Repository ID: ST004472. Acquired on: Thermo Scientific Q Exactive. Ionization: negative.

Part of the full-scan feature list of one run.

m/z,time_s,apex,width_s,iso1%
92.928,613,4.4e5,6,-
167.836,613,2.3e5,11,-
76.970,613,1.9e5,54,-
314.155,613,1.5e5,17,-
118.969,613,9.3e4,65,-
222.021,613,8.4e4,14,-
192.105,613,6.7e4,12,-
204.055,614,1.7e5,22,-
169.833,614,1.6e5,11,-
171.102,614,1.5e5,10,-
269.121,614,1.4e5,18,21
377.122,614,1.4e5,12,-
228.064,614,1.3e5,21,-
308.044,614,1.2e5,15,-
423.286,614,9.4e4,11,-
221.018,614,9.3e4,14,-
129.928,614,8.5e4,14,-
441.153,614,8.3e4,6,-
214.833,614,7.9e4,18,-
226.801,614,7.9e4,7,-
251.161,614,6.9e4,15,-
425.175,614,6.0e4,11,-
131.138,616,4.2e5,14,-
93.046,616,1.4e5,14,-
252.083,616,1.2e5,19,-
102.019,616,1.0e5,11,-
354.102,616,7.7e4,10,-
251.111,616,7.5e4,15,-
212.835,616,7.1e4,21,-
379.118,616,5.3e4,10,-
189.049,616,5.2e4,7,-
117.038,616,4.6e4,18,-
146.045,617,3.0e5,11,-
137.035,617,2.6e5,19,-
146.908,617,2.1e5,59,-
370.079,617,7.6e4,21,-
448.196,617,7.3e4,7,-
164.035,617,5.8e4,44,-
344.174,617,5.0e4,10,-
120.987,617,4.5e4,52,-
